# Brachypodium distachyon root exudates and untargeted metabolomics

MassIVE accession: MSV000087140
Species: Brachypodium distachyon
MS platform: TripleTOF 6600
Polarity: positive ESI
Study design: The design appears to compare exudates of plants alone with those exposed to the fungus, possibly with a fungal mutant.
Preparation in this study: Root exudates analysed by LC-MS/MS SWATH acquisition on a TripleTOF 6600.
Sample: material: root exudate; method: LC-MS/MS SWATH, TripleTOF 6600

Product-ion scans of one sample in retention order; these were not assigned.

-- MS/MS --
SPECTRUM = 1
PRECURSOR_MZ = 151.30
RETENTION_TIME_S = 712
ProductMz  Rel. Int.
72.936  100
57.934  30
102.928  28
87.906  18
59.929  14
55.934  14
62.989  12
61.009  12
74.935  11
109.009  10
71.928  9
135.928  9
117.915  9
135.028  8
116.905  7
61.925  7
124.017  6
100.911  6
119.913  5
84.042  5
62.017  5
132.939  5

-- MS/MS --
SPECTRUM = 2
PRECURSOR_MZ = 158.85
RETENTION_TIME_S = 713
ProductMz  Rel. Int.
79.021  100
63.997  57
61.010  14
119.917  8
57.934  6
143.072  6
62.989  5
115.054  5
62.016  4
58.064  4
120.923  4

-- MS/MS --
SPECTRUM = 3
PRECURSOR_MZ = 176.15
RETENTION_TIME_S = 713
ProductMz  Rel. Int.
130.063  100
101.002  100
132.078  63
134.954  47
117.055  37
79.021  26
103.052  18
120.079  15
72.935  14
105.069  14
91.053  12
56.944  11
115.051  10
101.919  10
55.934  10
77.038  9
57.933  9
131.068  9
132.938  9
102.927  8
133.081  7
70.065  7

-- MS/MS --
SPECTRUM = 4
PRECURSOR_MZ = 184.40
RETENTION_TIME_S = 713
ProductMz  Rel. Int.
174.004  100
130.950  21
79.020  20
102.969  16
119.001  14
175.004  13
108.028  12
84.959  9
102.914  9
103.940  7
181.951  7
56.049  6
70.064  6
91.052  6
100.987  6
100.074  5
101.999  5
57.933  5
178.998  4

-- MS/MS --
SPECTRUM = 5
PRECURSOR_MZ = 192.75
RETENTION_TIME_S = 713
ProductMz  Rel. Int.
100.074  100
114.089  26
70.064  23
189.981  16
152.033  12
56.049  11
118.923  10
72.936  9
174.005  8
176.002  8
100.912  7
79.019  7
119.917  7
87.066  6
175.006  6
108.008  5
57.057  5
86.058  4
61.009  4

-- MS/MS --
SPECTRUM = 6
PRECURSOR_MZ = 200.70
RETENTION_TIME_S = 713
ProductMz  Rel. Int.
197.064  100
100.075  93
198.059  65
135.946  61
120.923  49
119.915  46
101.078  44
57.934  41
163.952  31
137.939  26
79.021  25
72.936  22
58.064  17
121.910  17
71.067  16
114.089  15
70.064  14
115.093  14
122.919  14
165.946  14
61.010  13
56.049  12

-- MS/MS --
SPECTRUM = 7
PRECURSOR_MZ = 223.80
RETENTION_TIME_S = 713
ProductMz  Rel. Int.
103.005  100
120.080  71
146.993  66
116.069  63
70.064  28
142.991  28
86.095  27
178.069  19
105.001  18
142.939  15
104.005  14
127.968  12
196.059  11
130.959  10
147.996  10
128.944  9
87.981  9
127.916  8
103.053  7
79.020  7
64.926  7
62.018  7

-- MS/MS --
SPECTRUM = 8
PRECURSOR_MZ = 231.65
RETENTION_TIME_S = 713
ProductMz  Rel. Int.
72.081  100
116.069  58
70.065  38
86.096  36
55.054  31
132.080  5
73.083  4

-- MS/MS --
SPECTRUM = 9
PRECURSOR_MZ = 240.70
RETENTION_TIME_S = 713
ProductMz  Rel. Int.
120.080  100
132.079  92
163.984  34
130.064  30
148.961  28
103.054  14
117.056  11
166.084  11
196.061  10
105.068  10
218.029  10
133.083  9
121.083  8
165.981  6
178.084  6
164.985  6
150.957  5
115.054  5
85.972  5
149.961  4
84.958  4

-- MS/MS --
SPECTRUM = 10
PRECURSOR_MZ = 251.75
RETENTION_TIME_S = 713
ProductMz  Rel. Int.
170.914  100
168.914  81
196.062  66
218.030  60
153.890  57
172.911  54
155.889  45
134.946  44
234.007  37
119.915  31
140.942  29
174.004  21
120.922  14
220.029  13
174.908  13
157.888  12
146.092  12
100.074  12
121.911  12
136.933  11
142.938  10
219.030  10

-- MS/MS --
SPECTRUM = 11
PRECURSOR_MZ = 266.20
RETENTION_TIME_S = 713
ProductMz  Rel. Int.
120.080  100
74.060  47
166.085  30
261.126  21
196.060  18
134.939  13
56.049  13
180.981  13
117.020  13
101.949  12
133.946  10
118.924  9
121.082  8
179.961  7
103.053  7
196.976  5
249.978  5
79.021  5
136.936  4
251.978  4
100.074  4
167.085  4

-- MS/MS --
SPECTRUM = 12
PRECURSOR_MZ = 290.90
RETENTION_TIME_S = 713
ProductMz  Rel. Int.
218.034  100
120.079  94
132.079  77
196.061  66
136.964  40
169.014  37
116.068  37
136.919  36
133.946  34
86.095  30
72.080  29
130.064  25
151.941  24
173.088  22
143.117  22
118.921  22
138.961  21
214.978  19
70.064  19
157.963  19
151.036  17
177.100  17
